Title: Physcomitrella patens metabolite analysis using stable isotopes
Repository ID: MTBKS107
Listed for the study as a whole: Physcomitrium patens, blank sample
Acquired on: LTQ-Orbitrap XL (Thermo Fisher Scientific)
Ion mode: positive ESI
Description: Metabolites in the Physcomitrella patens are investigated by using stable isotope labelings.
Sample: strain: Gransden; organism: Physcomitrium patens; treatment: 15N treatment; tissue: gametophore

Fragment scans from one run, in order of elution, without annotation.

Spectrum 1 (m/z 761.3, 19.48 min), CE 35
401.3, 18
429.5, 13
455.4, 10
457.2, 30
472.9, 24
474.5, 17
475.3, 87
483.1, 45
501.1, 33
522.6, 10
523.4, 10
575.2, 12
577.3, 17
593.4, 69
594.4, 21
595.3, 65
610.2, 16
611.3, 120
620.4, 94
621.2, 300
622.8, 13
635.9, 14
637.5, 31
638.4, 304
639.1, 846
640.1, 24
697.1, 14
714.5, 21
715.3, 89
724.5, 27
725.2, 98
733.2, 47
742.2, 195
743.3, 999

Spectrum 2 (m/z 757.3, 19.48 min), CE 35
261.1, 25
398.4, 27
426.2, 11
444.2, 10
454.3, 52
472.2, 47
473.2, 10
480.2, 48
481.3, 12
496.3, 10
498.2, 29
520.2, 14
574.3, 26
589.3, 82
590.5, 17
591.2, 19
592.3, 58
599.5, 18
607.2, 158
608.5, 11
617.2, 324
618.4, 13
635.2, 999
636.2, 68
711.2, 69
720.3, 28
721.3, 101
728.3, 18
729.4, 69
738.4, 187
739.3, 989

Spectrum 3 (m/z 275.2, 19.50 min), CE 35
86.2, 42
87.1, 310
88.1, 17
112.4, 21
113.1, 101
125.1, 17
127.1, 18
130.1, 33
131.1, 572
132.1, 60
133.1, 192
134.1, 19
159.2, 16
168.3, 63
169.1, 405
170.1, 49
173.1, 15
186.4, 183
187.2, 999
188.2, 106
196.3, 73
197.1, 41
203.1, 38
228.4, 159
229.3, 388
230.1, 83
232.4, 18
233.3, 39
234.1, 23
235.0, 57
253.2, 29
255.6, 26
256.6, 47
257.3, 89
258.2, 30
261.9, 20

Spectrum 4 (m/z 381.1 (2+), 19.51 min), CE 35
247.2, 14
320.3, 17
357.6, 10
358.2, 11
363.0, 26
366.5, 22
367.2, 53
372.0, 999
372.8, 22

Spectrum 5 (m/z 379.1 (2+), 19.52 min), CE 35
318.4, 17
319.3, 15
361.0, 13
365.0, 49
370.1, 999
370.8, 27

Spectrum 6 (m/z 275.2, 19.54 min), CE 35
86.2, 43
87.1, 247
113.2, 77
121.2, 28
130.2, 67
131.1, 404
132.2, 41
133.2, 192
168.3, 68
169.1, 332
170.2, 53
186.1, 122
187.2, 999
188.2, 106
196.2, 133
197.1, 53
202.9, 61
213.1, 22
215.1, 65
228.4, 105
229.3, 441
230.2, 92
232.3, 23
233.0, 89
233.9, 66
235.0, 128
239.2, 35
253.0, 37
254.1, 65
256.1, 110
257.1, 323
258.1, 105
259.2, 22
264.7, 31
265.7, 47
267.0, 25

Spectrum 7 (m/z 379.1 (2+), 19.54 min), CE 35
318.3, 21
319.3, 13
361.2, 15
365.1, 56
365.8, 13
370.1, 999
370.8, 52

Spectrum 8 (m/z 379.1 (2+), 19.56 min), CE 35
247.2, 14
311.2, 11
320.0, 34
357.9, 15
363.1, 29
367.1, 68
372.0, 999
372.7, 35

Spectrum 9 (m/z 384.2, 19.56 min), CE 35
249.0, 88
266.3, 25
266.9, 11
281.4, 21
297.3, 12
317.0, 79
334.3, 34
335.0, 70
338.2, 19
339.1, 17
340.2, 175
341.3, 132
342.9, 20
348.2, 29
353.0, 26
361.7, 31
363.4, 30
366.0, 330
366.8, 999
368.0, 18
369.0, 14
374.4, 18
375.1, 65
375.8, 42

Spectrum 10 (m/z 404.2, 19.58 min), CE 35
123.2, 39
189.2, 73
205.2, 19
207.2, 125
225.0, 999
229.1, 18
247.2, 18
249.1, 11
315.1, 13
332.9, 47
334.2, 12
341.1, 13
350.2, 11
351.0, 35
359.2, 28
361.1, 15
362.9, 12
363.9, 11
367.4, 18
368.5, 73
369.1, 60
370.1, 12
382.0, 16
384.5, 18
385.4, 93
386.7, 371
394.0, 32
395.2, 42
396.1, 13

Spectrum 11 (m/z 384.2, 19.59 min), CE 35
248.5, 15
249.1, 47
266.5, 13
267.1, 11
298.0, 12
298.7, 19
312.2, 16
316.8, 82
322.6, 28
325.1, 16
334.9, 68
338.5, 17
339.4, 25
340.3, 189
341.3, 265
343.1, 25
348.3, 11
351.2, 10
353.0, 11
354.6, 10
363.8, 34
366.0, 270
366.8, 999
368.2, 32
369.0, 30
369.8, 11
370.8, 46
374.6, 95
375.4, 102
378.2, 11

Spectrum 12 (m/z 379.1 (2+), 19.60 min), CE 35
318.2, 21
319.2, 12
365.0, 31
370.0, 999
370.7, 59

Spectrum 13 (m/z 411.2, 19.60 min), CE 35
231.1, 15
249.2, 22
253.2, 48
271.1, 999
367.2, 15
370.0, 12
375.3, 33
392.3, 28
393.0, 165
402.1, 25

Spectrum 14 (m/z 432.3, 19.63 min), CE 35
189.3, 11
207.1, 65
218.2, 11
225.1, 70
285.2, 29
303.2, 67
414.1, 36
415.2, 999
423.0, 13

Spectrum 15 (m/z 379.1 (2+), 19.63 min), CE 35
318.4, 19
319.3, 11
365.1, 24
370.1, 999
370.7, 43

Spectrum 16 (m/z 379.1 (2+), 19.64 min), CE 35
320.3, 13
363.2, 14
366.6, 11
367.2, 15
372.0, 999
372.7, 28

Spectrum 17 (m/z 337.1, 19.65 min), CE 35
147.2, 14
189.1, 633
207.0, 999
319.3, 69

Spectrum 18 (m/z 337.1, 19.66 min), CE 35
147.1, 23
188.2, 156
189.1, 779
190.1, 75
205.1, 56
206.1, 228
207.1, 999
208.2, 83
318.2, 28
319.2, 77
320.2, 13

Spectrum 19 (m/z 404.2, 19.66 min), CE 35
121.1, 16
127.1, 14
145.2, 34
170.9, 13
173.2, 14
187.1, 109
189.1, 193
205.1, 348
211.1, 70
225.1, 38
229.1, 344
230.3, 24
231.2, 64
247.1, 332
248.1, 44
249.0, 61
266.2, 63
315.1, 174
333.0, 999
341.1, 28
351.0, 515
358.9, 55
367.5, 12
369.0, 888
386.3, 15

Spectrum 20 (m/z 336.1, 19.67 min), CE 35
188.1, 415
189.1, 380
206.0, 999
207.2, 181
318.1, 63

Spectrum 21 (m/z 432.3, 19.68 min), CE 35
285.1, 10
303.3, 31
415.2, 999

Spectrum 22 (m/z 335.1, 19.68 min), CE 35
146.1, 13
188.1, 686
189.2, 27
205.1, 999
206.1, 101
271.2, 16
317.1, 83

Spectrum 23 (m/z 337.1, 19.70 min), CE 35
147.2, 21
188.1, 144
189.1, 849
190.2, 89
205.2, 83
206.2, 278
207.1, 999
208.1, 109
273.1, 15
318.2, 18
319.2, 73
320.1, 14

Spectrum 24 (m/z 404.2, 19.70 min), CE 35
121.2, 10
127.1, 19
145.1, 40
163.2, 15
171.1, 12
173.1, 16
187.2, 115
189.1, 192
205.1, 355
211.1, 71
213.1, 11
224.9, 18
229.2, 343
230.5, 18
231.1, 59
247.1, 386
248.3, 51
249.1, 53
265.2, 16
266.1, 51
315.1, 196
333.0, 999
341.2, 32
350.4, 40
351.2, 465
359.0, 62
369.0, 945
385.9, 27
386.8, 12
394.7, 11
395.4, 12

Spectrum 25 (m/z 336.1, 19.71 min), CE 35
146.1, 11
188.1, 406
189.1, 397
205.2, 94
206.1, 999
207.1, 194
272.1, 12
318.1, 92

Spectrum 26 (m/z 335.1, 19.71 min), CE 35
146.1, 16
188.1, 726
189.2, 24
205.1, 999
206.1, 110
271.1, 15
289.1, 23
317.2, 79

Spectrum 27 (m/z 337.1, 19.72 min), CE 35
189.1, 340
190.1, 668
191.2, 12
206.4, 39
207.1, 460
208.1, 999
274.2, 12
320.1, 106

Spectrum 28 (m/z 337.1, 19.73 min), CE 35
147.2, 22
188.2, 159
189.2, 792
190.2, 73
205.1, 58
206.2, 265
207.1, 999
208.1, 106
273.1, 16
318.3, 24
319.2, 79
320.1, 13

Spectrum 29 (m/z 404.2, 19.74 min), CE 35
121.1, 17
127.2, 11
145.2, 23
171.2, 12
173.2, 15
187.2, 132
189.1, 172
201.1, 12
205.2, 327
211.2, 73
224.9, 17
229.2, 317
230.3, 16
231.1, 81
247.1, 346
248.1, 43
249.1, 79
264.9, 14
266.2, 67
315.2, 195
333.0, 999
341.1, 55
351.0, 488
358.5, 11
359.1, 58
368.6, 200
369.2, 751
385.3, 14
386.1, 50
386.9, 13
394.6, 16
395.2, 17
397.8, 12

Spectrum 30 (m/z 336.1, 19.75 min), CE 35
188.1, 413
189.1, 447
205.3, 108
206.1, 999
207.2, 182
272.4, 13
318.1, 69

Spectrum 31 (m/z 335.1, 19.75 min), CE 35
146.1, 10
188.1, 650
189.2, 26
205.1, 999
206.1, 97
271.1, 20
289.2, 75
317.1, 96
319.9, 13

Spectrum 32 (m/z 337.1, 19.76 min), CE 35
147.1, 12
148.2, 13
189.1, 333
190.0, 741
191.2, 14
206.5, 36
207.2, 424
208.1, 999
251.0, 10
274.2, 28
291.9, 15
293.1, 20
294.1, 11
320.1, 136
321.0, 14
323.1, 28
328.8, 15

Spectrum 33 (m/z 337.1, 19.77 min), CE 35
147.1, 19
188.1, 185
189.1, 842
190.1, 86
205.2, 112
206.2, 306
207.1, 999
208.1, 110
273.2, 15
289.1, 19
318.3, 32
319.2, 84
320.1, 15

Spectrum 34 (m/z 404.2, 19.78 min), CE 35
121.1, 13
127.0, 49
145.0, 33
165.2, 17
171.1, 16
173.2, 29
187.1, 74
189.1, 211
205.1, 347
211.1, 58
212.1, 14
229.1, 271
230.2, 15
231.1, 108
247.2, 390
248.9, 142
266.1, 44
315.0, 207
323.0, 15
333.1, 999
341.2, 54
343.5, 30
351.1, 562
358.9, 96
359.8, 15
363.2, 17
368.0, 67
369.1, 949
381.1, 26
384.9, 34
386.2, 135
387.0, 16
390.1, 13
394.6, 95
395.4, 97
396.2, 19

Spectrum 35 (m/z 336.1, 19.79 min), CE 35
146.1, 13
188.1, 419
189.2, 388
205.2, 73
206.1, 999
207.2, 203
272.3, 20
273.0, 17
289.9, 31
318.1, 99
319.1, 17
321.0, 14
327.0, 14

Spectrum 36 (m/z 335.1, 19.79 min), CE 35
188.1, 714
189.1, 24
205.1, 999
206.1, 105
260.0, 14
271.3, 37
289.2, 181
311.7, 14
317.1, 140
318.0, 16
320.0, 33
325.8, 13

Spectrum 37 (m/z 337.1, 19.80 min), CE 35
147.2, 12
148.2, 21
189.1, 301
190.1, 747
206.2, 44
207.2, 552
208.1, 999
232.6, 20
251.0, 48
252.0, 27
264.1, 12
268.3, 13
274.1, 16
275.1, 26
277.4, 19
281.1, 27
281.8, 38
292.0, 39
293.1, 41
294.1, 25
296.9, 27
298.7, 13
302.3, 11
303.0, 15
306.0, 12
307.2, 26
308.1, 19
314.7, 14
317.2, 11
320.3, 204
321.2, 42
322.2, 33
323.1, 112
328.9, 34

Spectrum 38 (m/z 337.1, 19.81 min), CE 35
147.2, 20
161.2, 11
188.2, 169
189.1, 887
190.2, 100
205.3, 67
206.2, 291
207.1, 999
208.1, 106
273.2, 33
289.1, 24
290.1, 18
291.1, 14
292.0, 10
293.0, 13
295.1, 22
296.0, 11
318.5, 78
319.2, 91
320.2, 25
321.2, 15
322.2, 13
323.1, 13
328.6, 19

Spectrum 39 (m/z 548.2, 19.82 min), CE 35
231.1, 21
265.3, 14
282.2, 26
282.9, 157
359.1, 10
377.1, 255
395.0, 999
477.1, 35
495.0, 83
512.5, 80
513.1, 332
529.6, 15
530.6, 260

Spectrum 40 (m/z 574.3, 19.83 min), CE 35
186.9, 10
213.0, 26
231.1, 206
233.0, 15
255.2, 13
315.2, 58
333.2, 18
340.9, 70
358.5, 70
359.2, 220
374.9, 14
376.5, 220
377.1, 999
392.7, 77
394.4, 151
395.0, 864
410.7, 79
526.3, 13
530.1, 18
538.2, 26
538.9, 32
554.8, 16
556.0, 63
556.7, 213
565.0, 11
